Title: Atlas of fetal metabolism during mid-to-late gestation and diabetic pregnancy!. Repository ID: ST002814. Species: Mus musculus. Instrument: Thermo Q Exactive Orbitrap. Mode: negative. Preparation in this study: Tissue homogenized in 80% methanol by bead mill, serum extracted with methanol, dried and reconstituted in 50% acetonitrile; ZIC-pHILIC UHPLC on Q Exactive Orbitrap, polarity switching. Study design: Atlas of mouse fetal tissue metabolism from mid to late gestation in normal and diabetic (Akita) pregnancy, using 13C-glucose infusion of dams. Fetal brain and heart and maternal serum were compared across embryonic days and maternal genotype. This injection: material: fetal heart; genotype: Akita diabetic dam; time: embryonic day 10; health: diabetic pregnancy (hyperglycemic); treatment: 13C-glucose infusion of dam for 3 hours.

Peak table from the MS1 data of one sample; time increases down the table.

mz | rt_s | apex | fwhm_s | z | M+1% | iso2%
182.9819 | 26 | 3.3e4 | 27 | - | - | -
182.9272 | 26 | 2.9e4 | 44 | - | - | -
94.9916 | 26 | 1.5e4 | 21 | - | - | -
182.9377 | 33 | 1.4e5 | 14 | - | - | -
184.9345 | 33 | 4.4e4 | 24 | - | - | -
166.0782 | 33 | 3.4e4 | 24 | - | - | -
167.0528 | 36 | 2.5e4 | 44 | - | - | -
184.9276 | 36 | 1.5e4 | 47 | - | - | -
166.0650 | 40 | 2.0e4 | 31 | - | - | -
166.0606 | 43 | 2.2e4 | 21 | - | - | -
182.9931 | 47 | 7.8e4 | 24 | - | - | -
182.8986 | 50 | 1.1e5 | 10 | - | - | -
79.9557 | 57 | 4.0e4 | 51 | - | - | -
166.0759 | 57 | 3.8e4 | 44 | - | - | -
166.0608 | 57 | 2.5e4 | 34 | - | - | -
94.9917 | 57 | 1.6e4 | 37 | - | - | -
184.9535 | 60 | 3.3e4 | 41 | - | - | -
165.9964 | 60 | 2.8e4 | 44 | - | - | -
184.9373 | 64 | 1.5e4 | 24 | - | - | -
182.9908 | 67 | 1.4e5 | 78 | - | - | -
100.9844 | 70 | 3.6e5 | 50 | - | - | -
172.9571 | 70 | 1.8e5 | 68 | - | - | -
94.9692 | 70 | 1.5e4 | 65 | - | - | -
411.0895 | 70 | 1.2e4 | 58 | - | - | -
182.9382 | 74 | 1.4e5 | 30 | - | - | -
343.0634 | 74 | 2.2e4 | 58 | - | - | -
173.9568 | 74 | 2.1e4 | 71 | - | - | -
232.9244 | 74 | 2.0e4 | 65 | - | - | -
182.8974 | 83 | 1.1e5 | 33 | - | - | -
747.5166 | 86 | 2.8e5 | 11 | - | - | -
323.2956 | 89 | 3.6e5 | 25 | - | - | -
77.5895 | 89 | 3.5e5 | 14 | - | - | -
538.4110 | 89 | 3.3e5 | 11 | - | - | -
353.2152 | 89 | 3.3e5 | 16 | - | - | -
857.5181 | 89 | 3.0e5 | 19 | - | - | -
307.1942 | 89 | 3.0e5 | 30 | - | - | -
816.5395 | 89 | 2.7e5 | 11 | - | - | -
355.1944 | 92 | 3.3e5 | 22 | - | - | -
722.5114 | 92 | 3.0e5 | 16 | - | - | -
355.2851 | 94 | 3.5e5 | 22 | - | - | -
393.2418 | 94 | 3.3e5 | 14 | - | - | -
91.2437 | 94 | 3.2e5 | 27 | - | - | -
77.4769 | 94 | 2.9e5 | 25 | - | - | -
277.2172 | 94 | 2.9e5 | 16 | - | - | -
235.1331 | 94 | 2.8e5 | 14 | - | - | -
71.0669 | 94 | 1.7e5 | 16 | - | - | -
269.1756 | 97 | 3.4e5 | 27 | - | - | -
115.0389 | 100 | 3.5e5 | 22 | - | - | -
280.2294 | 100 | 3.2e5 | 25 | - | - | -
251.1286 | 100 | 3.1e5 | 14 | - | - | -
91.0388 | 100 | 3.0e5 | 33 | - | - | -
327.2180 | 100 | 2.9e5 | 22 | - | - | -
221.1031 | 100 | 2.8e5 | 14 | - | - | -
524.2779 | 103 | 2.9e5 | 14 | - | - | -
375.2751 | 103 | 2.5e5 | 19 | - | - | -
604.3252 | 105 | 3.3e5 | 19 | - | - | -
177.0913 | 105 | 3.0e5 | 14 | - | - | -
249.1702 | 105 | 3.0e5 | 14 | - | - | -
227.0378 | 105 | 2.7e5 | 11 | - | - | -
247.1552 | 108 | 3.4e5 | 14 | - | - | -
197.1177 | 108 | 3.4e5 | 22 | - | - | -
209.1177 | 108 | 1.9e5 | 14 | - | - | -
153.0911 | 108 | 1.5e5 | 25 | - | - | -
139.0753 | 111 | 2.7e5 | 38 | - | - | -
182.0088 | 111 | 2.1e5 | 14 | - | - | -
241.1078 | 111 | 2.0e5 | 17 | - | - | -
870.5844 | 111 | 1.6e5 | 14 | - | - | -
183.1019 | 114 | 3.2e5 | 22 | - | - | -
301.2018 | 114 | 2.4e5 | 19 | - | - | -
280.3192 | 114 | 1.9e5 | 17 | - | - | -
203.1283 | 114 | 1.6e5 | 11 | - | - | -
211.0971 | 116 | 3.3e5 | 14 | - | - | -
229.1442 | 116 | 2.5e5 | 25 | - | - | -
281.1027 | 116 | 2.2e5 | 14 | - | - | -
243.1237 | 116 | 2.0e5 | 20 | - | - | -
197.0813 | 116 | 1.9e5 | 11 | - | - | -
175.1332 | 116 | 1.9e5 | 17 | - | - | -
301.1206 | 116 | 1.8e5 | 11 | - | - | -
295.0821 | 116 | 1.8e5 | 17 | - | - | -
179.0343 | 116 | 1.7e5 | 11 | - | - | -
213.0765 | 116 | 1.7e5 | 14 | - | - | -
201.0761 | 116 | 1.6e5 | 36 | - | - | -
245.1394 | 116 | 1.5e5 | 11 | - | - | -
273.1715 | 116 | 1.5e5 | 14 | - | - | -
229.1079 | 116 | 1.4e5 | 20 | - | - | -
259.1182 | 116 | 1.4e5 | 11 | - | - | -
267.0874 | 119 | 3.3e5 | 9 | - | - | -
173.0810 | 119 | 3.1e5 | 12 | - | - | -
149.0598 | 119 | 2.7e5 | 25 | - | - | -
200.1287 | 119 | 2.4e5 | 14 | - | - | -
261.1345 | 119 | 2.4e5 | 9 | - | - | -
277.1295 | 119 | 2.3e5 | 9 | - | - | -
283.0827 | 119 | 2.2e5 | 9 | - | - | -
217.1076 | 119 | 2.1e5 | 12 | - | - | -
271.1550 | 119 | 1.9e5 | 11 | - | - | -
181.9909 | 119 | 1.9e5 | 12 | - | - | -
291.1451 | 119 | 1.5e5 | 12 | - | - | -
297.0977 | 119 | 1.3e5 | 24 | - | - | -
211.0607 | 122 | 1.3e5 | 15 | - | - | -
213.9632 | 125 | 2.2e5 | 15 | - | - | -
182.9548 | 125 | 1.2e5 | 24 | - | - | -
161.1173 | 125 | 1.2e5 | 27 | - | - | -
164.0344 | 125 | 8.8e4 | 27 | - | - | -
97.0283 | 125 | 8.0e4 | 15 | - | - | -
215.0557 | 125 | 6.8e4 | 18 | - | - | -
188.0921 | 128 | 2.0e5 | 50 | - | - | -
165.0548 | 128 | 1.9e5 | 37 | - | - | -
255.2735 | 128 | 1.5e5 | 34 | - | - | -
182.9718 | 128 | 1.1e5 | 22 | - | - | -
665.3012 | 131 | 2.2e5 | 15 | 1 | 40 | -
206.0218 | 131 | 1.7e5 | 18 | - | - | -
113.0231 | 131 | 1.6e5 | 61 | - | - | -
242.0069 | 131 | 1.1e5 | 25 | - | - | -
214.9876 | 131 | 1.1e5 | 12 | - | - | -
182.9914 | 134 | 1.2e5 | 22 | - | - | -
161.0811 | 134 | 7.9e4 | 18 | - | - | -
249.0226 | 137 | 1.9e5 | 15 | - | - | -
139.0060 | 137 | 7.2e4 | 18 | - | - | -
122.9664 | 137 | 6.6e4 | 12 | - | - | -
253.0862 | 137 | 5.1e4 | 12 | - | - | -
206.1390 | 143 | 1.6e5 | 37 | - | - | -
205.1077 | 143 | 1.6e5 | 28 | - | - | -
301.0482 | 143 | 1.2e5 | 19 | - | - | -
221.1028 | 143 | 1.0e5 | 56 | - | - | -
73.0282 | 143 | 4.8e4 | 31 | - | - | -
190.0535 | 146 | 3.5e5 | 50 | - | - | -
115.0023 | 146 | 2.1e5 | 77 | - | - | -
189.0299 | 146 | 2.0e5 | 49 | - | - | -
134.0458 | 146 | 1.8e5 | 40 | - | - | -
161.0349 | 146 | 1.1e5 | 25 | - | - | -
76.0301 | 146 | 9.1e4 | 28 | - | - | -
125.0342 | 150 | 2.1e5 | 40 | - | - | -
99.0074 | 150 | 1.4e5 | 22 | - | - | -
121.0990 | 153 | 2.3e5 | 37 | - | - | -
120.9574 | 153 | 2.1e5 | 22 | - | - | -
361.0459 | 153 | 1.5e5 | 53 | - | - | -
217.0713 | 153 | 6.8e4 | 46 | - | - | -
206.0460 | 156 | 2.0e5 | 151 | - | - | -
108.0205 | 156 | 2.0e5 | 44 | - | - | -
120.0204 | 156 | 1.8e5 | 40 | - | - | -
176.0378 | 156 | 1.4e5 | 47 | - | - | -
96.0079 | 156 | 1.3e5 | 28 | - | - | -
91.2436 | 156 | 1.0e5 | 22 | - | - | -
176.0456 | 156 | 9.9e4 | 46 | - | - | -
235.1184 | 156 | 9.5e4 | 44 | - | - | -
114.0674 | 156 | 9.4e4 | 79 | - | - | -
205.0249 | 159 | 9.7e4 | 28 | - | - | -
151.0502 | 159 | 7.4e4 | 28 | - | - | -
170.9960 | 162 | 2.1e5 | 169 | - | - | -
242.9824 | 162 | 1.9e5 | 38 | - | - | -
122.0223 | 162 | 1.4e5 | 31 | - | - | -
120.9998 | 165 | 1.4e5 | 19 | - | - | -
147.0653 | 165 | 1.3e5 | 41 | - | - | -
182.9548 | 165 | 1.2e5 | 22 | - | - | -
237.0911 | 165 | 1.2e5 | 75 | - | - | -
163.0141 | 165 | 1.0e5 | 25 | - | - | -
244.9643 | 165 | 8.7e4 | 286 | - | - | -
131.0336 | 168 | 1.3e5 | 50 | - | - | -
112.9599 | 168 | 1.1e5 | 292 | - | - | -
191.0916 | 168 | 8.0e4 | 22 | - | - | -
88.0473 | 171 | 1.3e5 | 38 | - | - | -
253.2172 | 171 | 9.6e4 | 9 | - | - | -
178.5281 | 171 | 7.7e4 | 19 | - | - | -
192.0329 | 171 | 7.6e4 | 41 | - | - | -
188.9387 | 171 | 6.6e4 | 57 | - | - | -
211.0370 | 171 | 5.2e4 | 35 | - | - | -
119.0705 | 174 | 3.1e5 | 32 | - | - | -
155.0704 | 174 | 2.2e5 | 19 | - | - | -
199.0603 | 174 | 2.1e5 | 19 | - | - | -
182.8969 | 174 | 8.9e4 | 35 | - | - | -
238.1274 | 174 | 7.4e4 | 136 | - | - | -
161.0810 | 174 | 7.2e4 | 25 | - | - | -
377.1421 | 174 | 6.5e4 | 120 | - | - | -
152.0343 | 174 | 5.5e4 | 29 | - | - | -
265.1081 | 174 | 4.8e4 | 16 | - | - | -
381.2028 | 174 | 4.7e4 | 121 | - | - | -
87.0347 | 174 | 4.0e4 | 16 | - | - | -
171.0654 | 177 | 2.4e5 | 25 | - | - | -
143.0340 | 177 | 6.7e4 | 38 | - | - | -
272.0187 | 177 | 5.5e4 | 22 | - | - | -
213.0302 | 177 | 4.2e4 | 16 | - | - | -
136.0143 | 181 | 2.3e5 | 29 | - | - | -
182.9917 | 181 | 1.4e5 | 25 | - | - | -
151.0156 | 181 | 1.3e5 | 41 | - | - | -
182.9719 | 181 | 1.3e5 | 773 | - | - | -
183.0291 | 181 | 1.2e5 | 73 | - | - | -
182.9545 | 181 | 1.1e5 | 16 | - | - | -
172.0969 | 181 | 1.0e5 | 60 | - | - | -
227.0667 | 181 | 9.9e4 | 32 | - | - | -
177.0219 | 181 | 6.7e4 | 26 | - | - | -
220.9357 | 181 | 5.9e4 | 58 | - | - | -
171.1020 | 181 | 5.1e4 | 61 | - | - | -
269.1395 | 181 | 4.1e4 | 45 | - | - | -
87.0527 | 181 | 3.5e4 | 22 | - | - | -
250.0366 | 184 | 1.6e5 | 148 | - | - | -
198.9536 | 184 | 1.4e5 | 108 | - | - | -
298.9134 | 184 | 6.6e4 | 74 | - | - | -
182.9302 | 184 | 6.4e4 | 25 | - | - | -
184.9876 | 184 | 4.5e4 | 22 | - | - | -
166.0765 | 184 | 4.1e4 | 13 | - | - | -
155.1068 | 184 | 3.9e4 | 20 | - | - | -
227.1283 | 184 | 3.6e4 | 61 | - | - | -
197.9571 | 184 | 3.5e4 | 67 | - | - | -
77.0133 | 184 | 2.6e4 | 74 | - | - | -
89.0411 | 187 | 3.6e4 | 102 | - | - | -
166.9565 | 187 | 3.4e4 | 13 | - | - | -
182.9362 | 190 | 1.5e5 | 83 | - | - | -
98.0236 | 190 | 1.3e5 | 52 | - | - | -
133.0512 | 190 | 8.5e4 | 48 | - | - | -
162.0300 | 190 | 8.5e4 | 35 | - | - | -
252.0874 | 190 | 5.2e4 | 45 | - | - | -
145.0132 | 190 | 4.0e4 | 19 | - | - | -
470.0086 | 190 | 3.5e4 | 61 | - | - | -
166.0302 | 190 | 3.3e4 | 20 | - | - | -
431.1342 | 190 | 3.3e4 | 22 | - | - | -
138.9864 | 190 | 3.0e4 | 51 | - | - | -
299.0962 | 190 | 2.7e4 | 29 | - | - | -
249.1495 | 190 | 2.6e4 | 61 | - | - | -
237.1339 | 190 | 2.6e4 | 48 | - | - | -
204.0659 | 194 | 2.6e5 | 42 | 1 | 13 | -
219.0003 | 194 | 1.6e5 | 48 | - | - | -
184.9672 | 194 | 7.8e4 | 83 | - | - | -
136.0391 | 194 | 5.3e4 | 42 | - | - | -
182.9971 | 194 | 5.2e4 | 35 | - | - | -
185.0084 | 194 | 3.3e4 | 19 | - | - | -
316.1386 | 194 | 2.5e4 | 35 | - | - | -
94.0286 | 194 | 2.1e4 | 38 | - | - | -
242.1758 | 194 | 1.7e4 | 42 | - | - | -
138.0185 | 197 | 3.5e5 | 38 | - | - | -
207.0656 | 197 | 1.4e5 | 29 | - | - | -
213.0116 | 197 | 5.2e4 | 61 | - | - | -
197.0450 | 197 | 3.1e4 | 35 | - | - | -
191.0341 | 197 | 2.3e4 | 19 | - | - | -
184.0243 | 197 | 2.2e4 | 32 | - | - | -
248.1136 | 197 | 2.1e4 | 19 | - | - | -
215.0557 | 197 | 1.8e4 | 55 | - | - | -
179.0455 | 197 | 1.7e4 | 32 | - | - | -
266.0895 | 200 | 1.7e5 | 42 | - | - | -
136.9903 | 200 | 5.0e4 | 32 | - | - | -
288.0714 | 200 | 3.3e4 | 39 | - | - | -
451.1731 | 200 | 2.6e4 | 51 | - | - | -
309.0955 | 200 | 2.3e4 | 32 | - | - | -
138.9404 | 200 | 1.7e4 | 39 | - | - | -
297.9171 | 200 | 1.6e4 | 26 | - | - | -
142.9975 | 203 | 2.8e5 | 19 | - | - | -
154.0135 | 203 | 2.6e5 | 32 | 1 | 8 | -
163.0706 | 203 | 6.8e4 | 51 | - | - | -
179.0342 | 203 | 5.7e4 | 42 | - | - | -
188.0343 | 203 | 4.1e4 | 45 | - | - | -
182.0452 | 203 | 3.6e4 | 42 | - | - | -
186.0398 | 203 | 3.4e4 | 48 | - | - | -
128.0707 | 203 | 2.7e4 | 45 | - | - | -
239.0164 | 203 | 2.5e4 | 26 | - | - | -
160.0143 | 203 | 2.5e4 | 13 | - | - | -
446.1777 | 203 | 2.3e4 | 16 | - | - | -
350.0717 | 203 | 2.1e4 | 22 | - | - | -
269.0796 | 203 | 2.1e4 | 39 | - | - | -
477.1768 | 203 | 2.0e4 | 35 | - | - | -
139.0138 | 207 | 1.4e5 | 42 | - | - | -
258.9209 | 207 | 9.4e4 | 92 | - | - | -
223.0755 | 207 | 3.2e4 | 42 | - | - | -
165.0400 | 207 | 2.2e4 | 73 | - | - | -
256.0937 | 207 | 1.8e4 | 22 | - | - | -
254.0799 | 207 | 1.7e4 | 32 | - | - | -
121.0638 | 210 | 2.3e5 | 19 | - | - | -
198.0038 | 210 | 1.5e5 | 13 | - | - | -
114.0548 | 210 | 1.2e5 | 61 | - | - | -
163.0173 | 210 | 6.4e4 | 45 | - | - | -
128.0091 | 210 | 6.0e4 | 19 | - | - | -
212.0017 | 210 | 4.8e4 | 22 | - | - | -
436.1140 | 210 | 4.0e4 | 35 | - | - | -
485.2000 | 210 | 2.7e4 | 22 | - | - | -
139.0219 | 210 | 2.2e4 | 16 | - | - | -
236.0926 | 210 | 2.0e4 | 32 | - | - | -
296.2594 | 210 | 1.5e4 | 29 | - | - | -
195.0326 | 210 | 1.5e4 | 19 | - | - | -
90.0176 | 213 | 2.0e5 | 39 | - | - | -
392.0685 | 213 | 1.0e5 | 55 | 1 | 20 | -
198.0765 | 213 | 9.7e4 | 58 | - | - | -
180.0293 | 213 | 6.7e4 | 54 | - | - | -
200.0018 | 213 | 6.5e4 | 35 | - | - | -
114.0186 | 213 | 4.1e4 | 45 | - | - | -
218.1141 | 213 | 3.4e4 | 39 | - | - | -
146.0812 | 213 | 3.1e4 | 51 | - | - | -
232.9244 | 213 | 2.7e4 | 96 | - | - | -
219.1006 | 213 | 1.3e4 | 19 | - | - | -
132.0114 | 216 | 1.9e5 | 39 | - | - | -
437.2138 | 216 | 1.6e5 | 45 | 1 | 20 | -
240.0850 | 216 | 1.6e5 | 55 | - | - | -
322.0769 | 216 | 8.6e4 | 55 | - | - | -
400.0540 | 216 | 8.6e4 | 55 | - | - | -
165.0295 | 216 | 8.3e4 | 45 | - | - | -
281.0988 | 216 | 8.1e4 | 61 | - | - | -
429.1908 | 216 | 7.2e4 | 55 | - | - | -
462.1915 | 216 | 7.1e4 | 77 | 1 | 26 | -
259.0142 | 216 | 5.7e4 | 51 | - | - | -
219.0871 | 216 | 5.6e4 | 77 | - | - | -
440.1406 | 216 | 4.1e4 | 32 | - | - | -
327.0620 | 216 | 3.9e4 | 51 | - | - | -
344.1113 | 216 | 3.8e4 | 39 | - | - | -
262.0670 | 216 | 3.6e4 | 48 | - | - | -
153.0182 | 216 | 3.6e4 | 29 | - | - | -
257.1392 | 216 | 3.6e4 | 99 | - | - | -
215.0670 | 216 | 3.0e4 | 58 | - | - | -
231.0410 | 216 | 2.9e4 | 61 | - | - | -
235.9531 | 216 | 2.1e4 | 39 | - | - | -
189.0333 | 216 | 1.9e4 | 39 | - | - | -
456.2349 | 216 | 1.9e4 | 19 | - | - | -
126.0549 | 216 | 1.7e4 | 29 | - | - | -
194.0486 | 219 | 2.6e5 | 39 | 1 | 11 | -
187.0967 | 219 | 1.2e5 | 57 | - | - | -
221.0298 | 219 | 1.1e5 | 45 | - | - | -
163.0266 | 219 | 5.2e4 | 39 | - | - | -
336.8985 | 219 | 5.1e4 | 67 | - | - | -
182.9795 | 219 | 3.8e4 | 86 | - | - | -
140.9770 | 219 | 2.6e4 | 80 | - | - | -
218.1884 | 219 | 2.6e4 | 36 | - | - | -
222.0151 | 219 | 2.4e4 | 26 | - | - | -
321.0806 | 219 | 2.2e4 | 45 | - | - | -
256.0592 | 219 | 2.0e4 | 32 | - | - | -
173.9568 | 219 | 1.9e4 | 42 | - | - | -
225.0875 | 219 | 1.7e4 | 29 | - | - | -
124.9998 | 222 | 2.8e5 | 45 | - | - | -
182.9743 | 222 | 4.5e4 | 227 | - | - | -
214.9876 | 222 | 2.5e4 | 29 | - | - | -
432.1179 | 222 | 2.0e4 | 23 | - | - | -
400.1375 | 222 | 1.9e4 | 29 | - | - | -
205.0362 | 222 | 1.6e4 | 26 | - | - | -
117.0182 | 226 | 1.9e5 | 48 | - | - | -
157.0496 | 226 | 1.4e5 | 26 | - | - | -
164.0014 | 226 | 9.6e4 | 39 | - | - | -
330.0864 | 226 | 7.9e4 | 23 | - | - | -
88.0392 | 226 | 6.2e4 | 54 | - | - | -
256.1555 | 226 | 5.1e4 | 23 | - | - | -
326.1244 | 226 | 4.3e4 | 61 | - | - | -
202.0717 | 226 | 3.1e4 | 38 | - | - | -
216.1317 | 226 | 2.9e4 | 70 | - | - | -
404.9952 | 226 | 2.0e4 | 16 | - | - | -
133.0600 | 226 | 1.9e4 | 19 | - | - | -
112.0504 | 229 | 1.4e5 | 38 | - | - | -
189.0034 | 229 | 1.1e5 | 39 | - | - | -
276.9316 | 229 | 7.8e4 | 71 | - | - | -
161.0081 | 229 | 3.7e4 | 29 | - | - | -
284.9409 | 229 | 2.9e4 | 16 | - | - | -
301.0723 | 229 | 2.9e4 | 22 | - | - | -
479.1237 | 229 | 2.8e4 | 71 | - | - | -
103.0346 | 229 | 2.6e4 | 35 | - | - | -
356.0293 | 229 | 2.6e4 | 13 | - | - | -
166.0651 | 229 | 2.1e4 | 45 | - | - | -
399.0577 | 229 | 2.1e4 | 42 | - | - | -
234.0980 | 229 | 1.7e4 | 26 | - | - | -
153.0294 | 232 | 1.3e5 | 51 | - | - | -
385.1286 | 232 | 1.1e5 | 29 | - | - | -
187.9992 | 232 | 3.4e4 | 38 | - | - | -
218.1369 | 232 | 3.4e4 | 55 | - | - | -
170.0199 | 232 | 2.9e4 | 29 | - | - | -
544.9991 | 232 | 1.8e4 | 19 | - | - | -
240.1239 | 232 | 1.8e4 | 55 | - | - | -
164.9542 | 232 | 1.7e4 | 38 | - | - | -
142.0499 | 235 | 1.3e5 | 54 | - | - | -
182.9913 | 235 | 1.2e5 | 26 | - | - | -
175.0604 | 235 | 7.2e4 | 67 | - | - | -
339.9829 | 235 | 6.9e4 | 32 | - | - | -
161.0633 | 235 | 3.7e4 | 86 | - | - | -
184.9348 | 235 | 3.7e4 | 32 | - | - | -
100.0029 | 235 | 2.6e4 | 19 | - | - | -
112.9704 | 235 | 2.3e4 | 16 | - | - | -
251.0785 | 235 | 2.3e4 | 22 | - | - | -
123.0189 | 235 | 2.1e4 | 29 | - | - | -
167.0165 | 235 | 2.0e4 | 22 | - | - | -
590.1446 | 235 | 1.9e4 | 23 | - | - | -
299.1499 | 235 | 1.7e4 | 16 | - | - | -
115.0025 | 239 | 1.2e5 | 58 | - | - | -
193.0814 | 239 | 5.0e4 | 41 | - | - | -
103.0110 | 239 | 4.9e4 | 44 | - | - | -
109.0395 | 239 | 4.3e4 | 54 | - | - | -
103.0246 | 239 | 2.9e4 | 28 | - | - | -
377.1057 | 239 | 2.7e4 | 29 | - | - | -
164.0569 | 239 | 2.1e4 | 19 | - | - | -
72.9918 | 239 | 2.0e4 | 25 | - | - | -
132.0566 | 239 | 1.6e4 | 22 | - | - | -
175.0353 | 239 | 1.5e4 | 19 | - | - | -
190.0713 | 242 | 2.2e5 | 44 | - | - | -
139.9979 | 242 | 1.6e5 | 31 | - | - | -
235.0721 | 242 | 1.1e5 | 25 | - | - | -
177.0760 | 242 | 9.7e4 | 83 | - | - | -
179.0108 | 242 | 9.6e4 | 38 | - | - | -
298.1060 | 242 | 8.9e4 | 48 | - | - | -
372.0376 | 242 | 8.2e4 | 44 | - | - | -
144.0291 | 242 | 5.4e4 | 64 | - | - | -
462.1731 | 242 | 2.8e4 | 13 | - | - | -
296.0999 | 242 | 2.8e4 | 44 | - | - | -
203.0320 | 242 | 2.6e4 | 25 | - | - | -
231.0872 | 242 | 2.0e4 | 29 | - | - | -
174.0552 | 242 | 2.0e4 | 22 | - | - | -
182.9373 | 245 | 1.4e5 | 48 | - | - | -
103.0272 | 245 | 9.4e4 | 38 | - | - | -
338.0368 | 245 | 7.6e4 | 35 | - | - | -
147.0441 | 245 | 6.3e4 | 31 | - | - | -
158.0812 | 245 | 5.5e4 | 64 | - | - | -
